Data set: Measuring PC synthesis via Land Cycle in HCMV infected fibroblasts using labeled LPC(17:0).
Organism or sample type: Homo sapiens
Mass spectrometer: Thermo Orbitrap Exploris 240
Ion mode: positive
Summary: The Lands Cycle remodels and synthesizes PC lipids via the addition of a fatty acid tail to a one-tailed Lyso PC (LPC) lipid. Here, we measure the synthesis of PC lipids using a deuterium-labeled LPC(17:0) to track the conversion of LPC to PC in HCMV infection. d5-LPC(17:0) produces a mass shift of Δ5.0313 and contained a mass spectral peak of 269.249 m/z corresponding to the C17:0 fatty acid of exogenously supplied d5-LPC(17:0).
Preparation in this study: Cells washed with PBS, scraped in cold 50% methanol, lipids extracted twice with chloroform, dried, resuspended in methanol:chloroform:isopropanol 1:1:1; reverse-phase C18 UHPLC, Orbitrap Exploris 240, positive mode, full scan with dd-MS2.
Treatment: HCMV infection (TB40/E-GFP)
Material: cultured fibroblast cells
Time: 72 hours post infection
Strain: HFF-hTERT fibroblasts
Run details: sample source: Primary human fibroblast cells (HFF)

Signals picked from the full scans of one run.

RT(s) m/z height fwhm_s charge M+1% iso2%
1608 492.324 9.6e4 12 - - -
1609 358.368 1.7e5 16 1 23 -
1610 570.457 1.6e5 16 1 38 -
1610 251.047 1.1e5 18 - - -
1611 482.405 1.3e5 16 1 26 -
1611 540.447 1.2e5 15 1 47 -
1611 628.499 8.8e4 12 - - -
1611 672.525 7.4e4 7 1 45 -
1612 526.431 1.6e5 16 - - -
1615 584.473 1.2e5 14 - - -
1615 452.394 9.2e4 11 - - -
1615 279.249 9.1e4 20 - - -
1616 622.515 1.1e5 7 1 49 -
1616 496.421 8.9e4 16 - - -
1617 286.301 8.4e4 11 - - -
1618 511.519 1.3e5 17 - - -
1619 628.194 7.2e4 6 - - -
1620 398.363 4.2e5 17 1 29 -
1620 372.347 8.2e4 15 - - -
1621 376.212 4.3e5 92 1 24 -
1621 278.245 5.2e5 18 - - -
1621 353.266 2.2e5 13 - - -
1621 282.279 1.1e5 21 - - -
1621 257.261 7.3e4 23 - - -
1622 313.274 1.6e5 14 1 24 -
1622 453.225 7.7e4 58 - - -
1623 420.345 1.4e5 14 - - -
1623 380.352 1.2e5 17 - - -
1624 539.551 1.2e5 9 1 33 -
1626 270.279 8.3e4 13 - - -
1629 209.117 2.8e5 46 - - -
1629 702.213 9.6e4 5 1 52 -
1630 363.157 7.3e4 60 - - -
1631 483.347 1.5e5 11 1 41 -
1631 437.273 1.0e5 83 - - -
1631 520.363 8.0e4 33 - - -
1632 567.582 1.0e5 12 - - -
1632 765.616 9.7e4 48 - - -
1632 490.228 7.8e4 36 - - -
1634 568.363 7.9e4 80 - - -
1635 341.305 2.4e5 12 1 29 -
1635 306.277 5.2e5 15 1 21 -
1635 381.297 4.0e5 12 1 24 -
1636 359.316 1.3e5 12 1 36 -
1636 310.310 7.7e4 15 - - -
1637 279.159 2.0e5 9 - - -
1637 419.243 7.8e4 84 - - -
1640 776.231 7.7e4 4 - - -
1641 404.207 1.4e5 89 - - -
1641 464.264 7.6e4 53 - - -
1645 381.167 1.8e5 86 - - -
1646 400.181 1.3e5 63 - - -
1646 761.218 9.6e4 12 - - -
1648 436.269 3.2e5 86 - - -
1648 429.240 2.1e5 12 - - -
1648 261.148 9.3e4 12 - - -
1649 450.358 6.6e5 13 1 30 5
1649 279.159 5.9e5 13 1 17 -
1649 399.178 5.4e5 77 - - -
1649 394.222 4.2e5 90 - - -
1649 312.326 2.7e5 11 - - -
1649 371.316 2.7e5 12 1 28 -
1649 464.373 2.6e5 13 1 32 -
1649 435.322 2.0e5 12 - - -
1649 490.389 1.9e5 15 1 39 -
1649 472.436 8.7e4 7 1 39 -
1649 425.174 8.3e4 40 - - -
1649 803.542 3.3e5 9 1 48 19
1649 397.331 1.1e5 50 - - -
1649 798.587 1.0e5 11 1 47 -
1650 489.225 2.3e5 86 - - -
1650 425.362 8.2e4 12 - - -
1651 441.225 3.9e5 86 1 27 -
1651 558.473 1.2e5 55 - - -
1651 395.226 1.1e5 73 - - -
1652 614.535 1.1e5 46 1 45 -
1653 321.315 1.1e5 9 1 19 -
1653 934.638 1.3e5 5 1 74 -
1655 360.324 2.9e5 10 1 23 -
1655 439.462 1.4e5 9 1 31 -
1655 530.441 1.4e5 44 - - -
1655 546.488 6.9e4 7 - - -
1656 489.313 3.0e5 8 1 35 -
1661 642.566 7.9e4 53 - - -
1662 419.316 4.3e5 13 1 28 -
1662 366.373 3.4e5 9 1 28 -
1662 520.436 2.3e5 12 1 39 -
1663 441.298 2.2e5 13 1 31 -
1666 586.504 2.7e5 13 1 37 7
1667 502.410 4.9e5 11 1 34 6
1667 369.300 1.8e5 22 - - -
1667 507.366 2.5e5 11 1 28 -
1667 341.269 1.3e5 11 1 19 -
1672 209.117 1.3e5 17 - - -
